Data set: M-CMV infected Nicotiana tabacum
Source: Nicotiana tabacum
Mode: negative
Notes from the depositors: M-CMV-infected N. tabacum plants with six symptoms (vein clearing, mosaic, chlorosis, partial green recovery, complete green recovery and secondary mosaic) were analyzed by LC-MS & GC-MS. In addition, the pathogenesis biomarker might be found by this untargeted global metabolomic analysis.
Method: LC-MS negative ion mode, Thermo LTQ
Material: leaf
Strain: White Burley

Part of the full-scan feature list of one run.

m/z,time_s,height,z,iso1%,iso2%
843.0,306,8.6e2,-,-,-
526.6,306,5.1e2,-,-,-
335.2,306,2.7e3,-,-,-
501.3,306,2.6e3,1,31,-
815.0,306,2.0e3,-,-,-
545.4,306,1.6e3,1,51,-
481.4,306,1.2e3,-,-,-
611.4,306,1.0e3,-,-,-
369.2,306,7.3e2,-,-,-
354.5,306,6.3e2,-,-,-
645.5,307,3.1e3,-,-,-
349.3,307,2.2e3,-,-,-
463.4,307,1.2e3,-,-,-
903.7,307,1.2e3,-,-,-
856.0,307,1.2e3,-,-,-
567.3,307,9.5e2,-,-,-
544.6,307,9.1e2,-,-,-
426.4,307,8.8e2,-,-,-
837.4,307,6.7e2,-,-,-
631.5,307,6.4e2,-,-,-
468.5,307,5.8e2,-,-,-
893.7,307,2.0e3,-,-,-
521.5,307,1.9e3,-,-,-
422.5,307,1.7e3,-,-,-
371.0,307,1.1e3,-,-,-
807.7,307,1.0e3,-,-,-
230.2,307,9.0e2,-,-,-
423.4,307,8.7e2,-,-,-
568.4,307,7.0e2,-,-,-
222.4,307,6.6e2,-,-,-
531.4,307,6.4e2,-,-,-
926.4,307,6.4e2,-,-,-
528.9,307,6.4e2,-,-,-
748.5,307,6.0e2,-,-,-
237.2,308,1.8e3,-,-,-
881.1,308,1.1e3,-,-,-
388.4,308,1.1e3,-,-,-
378.4,308,9.8e2,-,-,-
414.6,308,7.4e2,-,-,-
612.7,308,7.2e2,-,-,-
240.3,308,6.1e2,-,-,-
274.3,308,5.8e2,-,-,-
497.3,308,1.8e3,-,-,-
339.3,308,1.8e3,-,-,-
206.3,308,1.7e3,-,-,-
698.4,308,1.7e3,-,-,-
667.6,308,1.5e3,-,-,-
386.4,308,1.2e3,-,-,-
113.0,309,2.3e3,-,-,-
621.3,309,2.0e3,-,-,-
314.5,309,1.9e3,-,-,-
619.1,309,1.8e3,1,41,-
579.4,309,1.2e3,-,-,-
563.4,309,6.7e2,-,-,-
288.2,309,4.2e3,1,25,26
342.4,309,3.4e3,-,-,-
624.6,309,1.6e3,-,-,-
467.4,309,1.1e3,-,-,-
582.3,309,1.0e3,-,-,-
904.9,309,9.8e2,-,-,-
217.2,309,6.0e2,-,-,-
778.8,309,5.7e2,-,-,-
607.2,310,4.1e3,1,35,14
443.2,310,2.1e3,-,-,-
580.3,310,1.7e3,-,-,-
485.4,310,1.4e3,-,-,-
478.5,310,1.2e3,-,-,-
847.4,310,1.2e3,-,-,-
925.7,310,1.0e3,-,-,-
382.4,310,8.4e2,-,-,-
664.9,310,8.3e2,-,-,-
245.1,310,7.9e2,-,-,-
864.0,310,5.6e2,-,-,-
304.3,310,1.5e3,-,-,-
551.2,310,1.4e3,-,-,-
530.4,310,1.1e3,-,-,-
557.4,310,8.6e2,-,-,-
358.4,310,5.2e2,-,-,-
793.6,311,1.2e3,-,-,-
689.4,311,1.6e3,-,-,-
276.3,311,1.1e3,-,-,-
915.9,311,7.5e2,-,-,-
364.4,311,5.6e2,-,-,-
324.5,312,2.1e3,-,-,-
106.3,312,2.0e3,-,-,-
372.6,312,1.7e3,-,-,-
162.1,312,1.5e3,-,-,-
901.1,312,1.4e3,-,-,-
487.4,312,1.2e3,-,-,-
562.5,312,7.3e2,-,-,-
108.1,312,5.9e2,-,-,-
781.3,312,5.1e2,-,-,-
95.0,312,4.1e3,-,-,-
294.4,312,3.6e3,-,-,-
290.3,312,2.9e3,-,-,-
351.3,312,2.7e3,-,-,-
727.5,312,2.6e3,1,57,-
921.5,312,1.5e3,-,-,-
352.5,312,1.2e3,-,-,-
488.5,312,9.8e2,-,-,-
509.3,312,9.0e2,-,-,-
713.5,312,8.3e2,-,-,-
516.9,312,7.8e2,-,-,-
438.5,312,6.1e2,-,-,-
395.4,313,4.3e3,-,-,-
907.6,313,3.4e3,-,-,-
412.3,313,2.3e3,-,-,-
489.5,313,2.3e3,1,32,-
581.4,313,2.2e3,-,-,-
397.3,313,1.9e3,-,-,-
416.3,313,1.2e3,-,-,-
513.3,313,1.1e3,-,-,-
422.4,313,9.0e2,-,-,-
511.5,313,9.0e2,-,-,-
525.5,313,8.7e2,-,-,-
937.5,313,8.7e2,-,-,-
474.4,313,8.6e2,-,-,-
751.6,313,8.3e2,-,-,-
853.5,313,7.3e2,-,-,-
591.8,313,5.6e2,-,-,-
690.8,313,2.5e3,-,-,-
893.6,313,2.1e3,-,-,-
369.4,313,1.5e3,-,-,-
393.3,313,1.4e3,-,-,-
466.6,313,8.6e2,-,-,-
825.8,313,8.5e2,-,-,-
378.4,313,7.0e2,-,-,-
380.3,313,6.2e2,-,-,-
399.1,314,2.2e3,-,-,-
649.2,314,2.1e3,-,-,-
431.3,314,2.0e3,-,-,-
629.5,314,1.8e3,1,38,-
391.4,314,1.4e3,-,-,-
685.1,314,1.3e3,-,-,-
402.4,314,9.8e2,-,-,-
349.5,314,9.1e2,-,-,-
471.4,314,8.7e2,-,-,-
556.5,314,7.8e2,-,-,-
863.6,314,6.3e2,-,-,-
513.5,314,1.5e3,-,-,-
561.5,314,1.2e3,-,-,-
709.8,314,1.2e3,-,-,-
661.7,314,9.1e2,-,-,-
450.5,314,8.8e2,-,-,-
631.8,314,6.7e2,-,-,-
740.7,314,6.4e2,-,-,-
240.2,314,6.3e2,-,-,-
424.5,314,6.3e2,-,-,-
798.6,314,5.9e2,-,-,-
537.3,315,2.7e3,-,-,-
667.3,315,2.6e3,-,-,-
700.3,315,2.5e3,-,-,-
657.4,315,1.8e3,-,-,-
428.6,315,1.5e3,-,-,-
669.4,315,1.1e3,-,-,-
707.5,315,9.7e2,-,-,-
407.3,315,8.2e2,-,-,-
838.8,315,6.9e2,-,-,-
644.9,315,6.6e2,-,-,-
843.4,315,2.1e3,-,-,-
902.8,315,2.1e3,-,-,-
612.3,315,1.8e3,-,-,-
632.5,315,1.6e3,-,-,-
374.5,315,1.3e3,-,-,-
434.5,315,9.3e2,-,-,-
557.5,315,7.9e2,-,-,-
924.3,315,6.9e2,-,-,-
529.3,316,3.8e3,-,-,-
904.6,316,1.1e3,-,-,-
923.6,316,9.4e2,-,-,-
591.1,316,7.9e2,-,-,-
383.4,316,1.8e3,-,-,-
859.9,316,1.7e3,-,-,-
854.2,316,1.2e3,1,52,-
603.7,316,1.0e3,-,-,-
580.2,317,2.3e3,-,-,-
903.9,317,2.0e3,-,-,-
795.5,317,1.5e3,-,-,-
829.5,317,1.2e3,-,-,-
492.6,317,1.0e3,-,-,-
455.5,317,9.1e2,-,-,-
555.6,317,8.2e2,-,-,-
579.3,317,3.7e3,-,-,-
449.4,317,1.6e3,-,-,-
274.3,317,1.1e3,-,-,-
569.4,317,9.5e2,-,-,-
609.4,317,6.2e2,-,-,-
610.7,317,5.7e2,-,-,-
349.2,318,3.1e3,-,-,-
928.8,318,2.9e3,-,-,-
233.3,318,2.6e3,-,-,-
365.4,318,2.3e3,-,-,-
350.4,318,1.3e3,-,-,-
656.6,318,1.1e3,-,-,-
861.0,318,1.1e3,-,-,-
366.5,318,1.0e3,-,-,-
362.4,318,9.8e2,-,-,-
390.4,318,7.5e2,-,-,-
901.0,318,4.4e3,1,76,-
381.1,318,2.9e3,-,-,-
